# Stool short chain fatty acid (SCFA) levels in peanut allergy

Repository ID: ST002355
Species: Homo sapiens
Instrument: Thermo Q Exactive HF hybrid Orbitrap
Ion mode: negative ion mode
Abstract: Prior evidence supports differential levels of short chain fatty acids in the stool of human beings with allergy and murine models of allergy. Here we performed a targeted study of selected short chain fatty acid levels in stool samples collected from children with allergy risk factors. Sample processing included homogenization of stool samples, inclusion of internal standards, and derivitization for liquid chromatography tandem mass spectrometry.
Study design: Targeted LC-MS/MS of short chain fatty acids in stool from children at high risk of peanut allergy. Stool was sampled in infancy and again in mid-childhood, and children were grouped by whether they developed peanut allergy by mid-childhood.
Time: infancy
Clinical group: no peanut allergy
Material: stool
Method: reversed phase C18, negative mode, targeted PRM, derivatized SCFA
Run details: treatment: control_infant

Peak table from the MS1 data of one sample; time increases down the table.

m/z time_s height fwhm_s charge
271.1358 453 1.0e4 3 -
391.8972 453 5.1e3 5 -
188.8871 453 5.6e3 18 -
434.8734 453 5.0e3 2 -
221.9027 454 8.4e3 43 -
261.8926 454 6.4e3 36 -
256.9373 454 5.7e3 19 -
316.9065 454 5.6e3 9 -
270.9487 454 5.5e3 3 -
272.9445 454 5.5e3 41 -
199.8989 454 8.8e3 2 -
276.0239 454 6.4e3 3 -
325.9068 454 5.7e3 34 -
475.8602 454 5.0e3 5 -
308.9074 455 5.6e3 35 -
334.8809 455 5.3e3 27 -
376.1679 455 2.3e4 3 1
207.8776 455 5.8e3 35 -
198.9221 455 5.0e3 12 -
201.1128 455 4.8e3 11 -
285.0408 455 2.5e4 2 -
366.8879 455 5.0e3 3 -
279.9549 456 1.3e4 64 -
178.9935 456 5.3e3 8 -
271.9021 456 5.1e3 10 -
296.8905 456 8.0e3 63 -
434.1323 457 1.4e4 2 -
177.9516 457 4.8e3 7 -
481.8772 457 5.7e3 21 -
402.8992 457 5.2e3 4 -
355.8937 457 4.8e3 8 -
199.8990 457 8.6e3 4 -
229.8742 457 1.1e4 63 -
439.1242 457 5.5e3 2 -
355.8557 457 4.9e3 17 -
240.0448 458 1.7e4 3 -
181.0168 458 8.3e3 6 -
185.0062 458 5.4e3 39 -
209.0850 458 5.0e3 6 -
301.9185 458 2.0e4 65 -
174.9976 458 1.7e4 6 -
193.9317 458 6.3e3 63 -
290.8737 458 6.0e3 23 -
162.8383 458 5.0e3 6 -
160.8412 458 5.6e3 8 -
464.8790 458 7.6e3 24 -
289.0933 458 7.1e3 17 -
453.9270 458 5.5e3 16 -
182.9880 459 1.8e4 43 -
174.9142 459 2.4e4 19 -
228.9940 459 1.5e4 60 -
235.8614 459 1.2e4 17 -
180.9291 459 1.2e4 17 -
365.8893 459 9.0e3 2 -
228.9635 459 7.3e3 6 -
168.0020 459 5.3e3 9 -
231.9554 459 5.0e3 11 -
361.8727 459 2.0e4 65 -
199.8989 459 7.8e3 3 -
267.8870 459 5.3e3 6 -
151.0392 459 5.0e3 20 -
239.9350 460 5.0e3 13 -
429.1956 460 2.0e4 3 1
301.0308 460 5.6e3 14 -
271.9246 460 4.9e3 21 -
170.8702 460 4.8e3 25 -
180.9120 461 6.9e3 16 -
171.1020 461 1.7e4 28 -
254.9416 461 5.3e3 12 -
194.9663 462 5.5e3 11 -
199.8990 462 8.4e3 6 -
199.0020 462 7.8e3 10 -
468.8973 462 6.9e3 10 -
377.8442 462 6.5e3 46 -
316.9065 462 5.9e3 20 -
199.9393 463 5.1e3 30 -
292.8706 463 6.1e3 8 -
333.8954 463 5.4e3 7 -
309.8567 463 9.0e3 49 -
245.1605 463 8.6e3 10 -
241.0389 464 2.5e4 3 -
223.0282 464 1.9e4 3 -
288.0443 464 5.3e3 2 -
213.9035 464 4.8e3 2 -
266.0786 464 1.8e4 3 -
376.1631 464 8.0e3 2 -
366.8879 464 5.2e3 9 -
300.0629 465 5.8e3 3 -
364.8784 465 5.0e3 5 -
453.2865 465 1.4e4 2 1
189.1127 465 1.0e4 23 -
256.0496 465 6.6e3 3 -
173.1177 465 5.9e3 17 -
184.9498 465 5.2e3 2 -
273.9187 465 1.0e4 64 -
407.2808 465 9.4e3 2 -
274.9605 465 6.3e3 34 -
420.8602 465 5.6e3 17 -
283.0687 466 9.0e3 4 -
249.9192 466 7.0e3 42 -
214.9484 466 5.0e3 19 -
199.8989 466 1.1e4 2 -
263.8896 466 5.7e3 6 -
210.9833 466 1.1e4 58 -
179.0343 466 9.5e3 32 -
242.8760 466 8.8e3 33 -
365.8892 466 8.7e3 2 -
382.8618 466 5.8e3 23 -
413.2010 466 5.0e3 2 -
187.8883 466 5.0e3 17 -
265.8901 466 1.4e4 65 -
415.8671 466 5.6e3 10 -
216.9664 466 5.2e3 8 -
188.8871 467 5.6e3 10 -
247.9238 467 2.2e4 66 -
329.8388 467 8.7e3 46 -
267.8482 467 5.9e3 50 -
207.9844 467 5.6e3 50 -
235.9898 467 1.2e4 13 -
222.0883 467 5.8e3 31 -
166.0138 467 5.6e3 15 -
475.8603 467 5.1e3 13 -
215.0096 468 3.1e4 2 -
171.0193 468 6.7e3 9 -
205.8394 468 1.2e4 59 -
347.0671 468 1.1e4 3 -
174.9962 468 2.3e4 11 -
294.9854 468 9.8e3 5 -
185.9683 468 7.8e3 3 -
243.0101 468 6.4e3 13 -
333.9139 468 5.2e3 1 -
460.8575 468 5.0e3 7 -
352.0589 469 6.4e3 2 -
284.9322 469 5.7e3 31 -
199.8990 469 8.3e3 3 -
426.1541 469 6.9e3 2 -
181.0153 469 1.2e4 14 -
318.8752 469 5.6e3 27 -
249.0298 469 5.5e3 12 -
429.1725 469 5.3e3 2 -
290.9494 469 5.1e3 17 -
301.0309 469 5.0e3 9 -
253.0962 469 4.8e3 2 -
320.0867 469 2.3e4 3 -
348.9900 469 1.5e4 3 -
288.9148 469 5.4e3 4 -
366.0923 469 5.3e3 2 -
290.0730 469 5.1e3 2 -
271.9021 469 4.9e3 4 -
298.8876 470 6.2e3 15 -
288.0760 470 1.5e4 3 -
350.9878 470 1.1e4 3 -
220.9127 470 4.9e3 5 -
429.1957 470 9.4e3 3 -
264.9095 470 5.7e3 46 -
210.9368 471 7.6e3 29 -
186.9334 471 6.9e3 60 -
172.9819 471 6.3e3 64 -
183.9126 471 5.9e3 6 -
423.8436 471 5.5e3 10 -
174.9144 471 2.4e4 5 -
235.8618 471 1.2e4 5 -
180.9294 471 1.1e4 5 -
207.9757 471 5.2e3 5 -
468.8972 471 4.9e3 4 -
303.9323 471 4.9e3 2 -
398.8870 472 8.4e3 28 -
231.9554 472 5.6e3 16 -
313.0985 472 1.7e4 3 -
199.8990 472 1.1e4 4 -
308.1447 472 9.0e3 3 -
343.0899 472 7.8e3 3 -
286.0795 473 9.3e3 3 -
273.0633 473 6.0e3 2 -
249.9049 473 6.1e3 26 -
363.8762 473 5.2e3 20 -
212.9106 473 5.0e3 7 -
215.0096 473 2.2e4 2 -
193.0900 473 1.1e4 4 -
305.1258 473 9.5e3 3 -
204.9366 473 5.6e3 26 -
402.8992 473 5.0e3 9 -
185.9155 474 8.5e3 41 -
310.0797 474 2.5e4 3 -
283.0606 474 1.3e4 2 -
199.8989 474 7.7e3 2 -
198.9222 474 5.8e3 10 -
415.8672 474 5.7e3 4 -
168.0019 474 5.0e3 6 -
311.0678 474 5.1e3 1 -
235.9917 475 1.1e4 7 -
181.0165 475 1.0e4 4 -
243.0121 475 5.7e3 8 -
188.8871 475 5.3e3 7 -
284.9322 475 4.8e3 5 -
174.9972 475 2.1e4 5 -
199.8989 475 1.0e4 3 -
214.9484 475 5.0e3 3 -
223.0950 476 1.3e4 9 -
246.8865 476 2.5e4 71 -
223.0915 476 1.4e4 3 -
429.8600 476 9.0e3 45 -
252.0126 476 8.2e3 3 -
441.8932 476 6.3e3 17 -
171.0193 476 6.2e3 10 -
318.9191 476 5.4e3 2 -
391.8973 476 5.2e3 4 -
266.9480 476 2.7e4 4 -
206.0068 476 2.0e4 3 -
175.9926 476 1.5e4 3 -
328.9479 476 1.0e4 4 -
201.0149 476 8.0e3 4 -
237.9448 476 7.8e3 3 -
229.0717 476 7.4e3 7 -
266.1148 476 6.7e3 4 -
411.8553 476 4.8e3 5 -
184.0245 476 2.3e4 4 -
292.8707 476 5.4e3 8 -
174.9976 477 1.8e4 4 -
333.8953 477 7.1e3 9 -
308.8904 477 5.6e3 4 -
310.8875 477 5.0e3 1 -
287.9130 477 4.8e3 7 -
158.0144 477 5.7e3 6 -
413.2009 477 1.6e4 3 -
220.0726 477 1.2e4 3 -
268.8687 477 7.5e3 10 -
199.8989 477 7.2e3 3 -
201.9057 478 7.6e3 28 -
334.8809 478 4.8e3 6 -
489.8300 478 5.7e3 32 -
298.8877 478 5.4e3 6 -
185.0813 478 1.4e4 8 -
273.9236 478 8.6e3 17 -
356.8311 478 8.2e3 14 -
318.9525 478 7.7e3 13 -
317.8925 478 5.4e3 21 -
324.9429 478 4.8e3 8 -
207.8777 479 5.7e3 12 -
248.8910 479 5.5e3 11 -
339.9121 479 6.8e3 32 -
294.9857 479 1.1e4 11 -
481.8773 479 7.5e3 9 -
190.9467 479 1.2e4 36 -
154.0137 479 6.3e3 8 -
433.8371 479 5.9e3 3 -
261.9199 479 5.3e3 4 -
434.8740 479 4.9e3 3 -
163.8966 480 2.8e4 52 -
261.8511 480 1.5e4 28 -
166.0139 480 5.9e3 7 -
216.9370 480 5.1e3 5 -
337.8894 480 1.2e4 18 -
165.8936 480 1.1e4 5 -
452.3025 480 1.1e4 2 -
323.0792 480 7.0e3 2 -
460.8574 480 5.0e3 7 -
171.9463 480 8.4e3 6 -
442.8945 480 1.5e4 67 -
174.8866 480 1.3e4 16 -
320.8912 480 1.2e4 35 -
174.9258 480 8.1e3 30 -
209.9211 480 5.1e3 2 -
363.0952 481 1.6e4 2 -
160.9347 481 8.7e3 20 -
243.0094 481 5.8e3 3 -
219.9310 481 5.7e3 17 -
336.0762 481 1.7e4 2 -
174.9142 481 2.6e4 13 -
346.1049 481 1.3e4 2 -
351.9012 481 8.8e3 7 -
225.0660 482 1.8e4 1 -
351.9695 482 1.5e4 1 -
368.0868 482 1.4e4 4 -
488.8948 482 1.0e4 23 -
325.0038 483 3.0e4 5 -
395.0204 484 3.0e4 4 -
366.0356 484 2.8e4 3 -
263.1573 484 2.7e4 3 -
368.0347 484 2.4e4 3 -
152.0457 484 2.2e4 4 -
160.9753 484 2.0e4 12 -
427.9887 484 1.7e4 5 -
264.0783 484 2.9e4 3 -
449.2069 484 2.9e4 3 -
403.8789 484 2.7e4 5 -
209.1119 484 2.4e4 5 -
260.0777 484 3.1e4 4 -
325.9935 484 2.4e4 6 -
317.0038 484 2.4e4 5 -
181.0161 484 1.6e4 8 -
371.0383 485 2.5e4 5 -
286.9698 485 2.1e4 2 -
484.1802 485 2.6e4 3 -
290.0761 485 3.0e4 3 -
282.9367 485 2.5e4 72 -
444.1279 485 1.7e4 2 -
180.9288 485 1.4e4 2 -
336.0817 486 2.4e4 2 -
434.9987 486 2.4e4 2 -
302.8994 486 2.3e4 5 -
215.0095 486 2.0e4 1 -
367.9068 486 1.7e4 3 -
262.9119 486 2.8e4 4 -
171.1020 486 1.1e4 3 -
420.8419 486 2.0e4 4 -
189.9206 486 1.4e4 3 -
185.9155 486 1.4e4 4 -
182.9880 486 1.3e4 3 -
168.0295 486 1.0e4 3 -
399.9203 486 1.0e4 3 -
363.8699 486 9.8e3 2 -
162.0189 486 9.6e3 3 -
308.1256 487 2.4e4 3 -
190.9467 487 1.4e4 4 -
320.9771 487 1.4e4 2 -
294.9853 487 1.2e4 3 -
277.8770 487 9.3e3 2 -
154.8976 487 8.8e3 2 -
424.8188 487 8.1e3 2 -
207.9843 487 6.3e3 2 -
246.8865 487 2.6e4 4 -
266.9240 487 1.9e4 3 -
265.8900 487 1.4e4 2 -
180.9229 487 1.2e4 2 -
160.9346 487 1.2e4 2 -
181.9169 487 1.1e4 2 -
200.9329 487 1.1e4 3 -
469.9135 487 9.4e3 3 -
229.8738 487 8.4e3 2 -
269.9065 487 7.1e3 2 -
400.9097 487 6.3e3 1 -
221.9031 487 5.7e3 1 -
165.8937 487 1.1e4 2 -
207.8365 487 1.1e4 2 -
241.8825 487 9.1e3 3 -
273.9187 487 8.7e3 2 -
438.8744 487 8.2e3 3 -
201.9321 487 7.9e3 2 -
309.8567 487 6.9e3 1 -
242.8744 487 6.2e3 1 -
179.9357 488 3.2e4 85 -
271.9212 488 2.8e4 4 -
174.9963 488 2.6e4 10 -
361.8726 488 2.0e4 5 -
247.9236 488 1.8e4 3 -
305.9179 488 1.4e4 2 -
327.9742 488 1.4e4 3 -
217.8655 488 1.3e4 2 -
255.9508 488 1.2e4 3 -
185.0813 488 1.1e4 3 -
337.8892 488 1.0e4 3 -
320.9040 488 1.0e4 2 -
224.9215 488 9.6e3 2 -
205.8393 488 9.5e3 1 -
417.1171 488 9.1e3 2 -
222.9615 488 8.7e3 2 -
297.1531 488 8.3e3 2 -
174.0014 488 7.1e3 2 -
389.8920 488 6.5e3 2 -
368.8900 488 3.0e4 70 -
163.8966 488 2.3e4 6 -
228.1253 488 1.9e4 3 -
301.9184 488 1.5e4 4 -
244.9853 488 1.5e4 3 -
176.8166 488 1.4e4 4 -
240.9108 488 1.4e4 3 -
209.9352 488 1.4e4 3 -
297.1475 488 1.3e4 2 -
329.8388 488 1.1e4 2 -
171.9463 488 9.2e3 3 -
328.8950 488 6.9e3 2 -
287.9059 488 1.0e4 2 -
201.9058 488 7.9e3 2 -
237.9241 488 7.7e3 2 -
430.8613 488 6.5e3 2 -
265.1092 488 2.7e4 2 -
257.9191 488 1.3e4 1 -
244.9394 488 9.3e3 2 -
414.8905 488 9.3e3 2 -
292.9091 489 1.2e4 3 -
311.1689 489 1.1e4 2 -
150.9820 489 1.0e4 4 -
352.9197 489 1.0e4 3 -
292.0345 489 2.1e4 4 -
170.9847 489 1.8e4 4 -
322.0481 489 1.3e4 3 -
173.0813 489 1.2e4 3 -
235.8625 489 1.1e4 3 -
188.9326 489 1.7e4 3 -
186.9289 489 2.8e4 5 -
264.9347 489 1.7e4 4 -
351.9695 489 1.6e4 2 -
174.8865 489 1.6e4 4 -
174.9142 490 3.0e4 17 -
317.0038 490 2.9e4 5 -
208.9338 490 2.9e4 10 -
264.0784 490 2.7e4 5 -
355.0658 490 2.7e4 2 -
395.0204 490 2.6e4 5 -
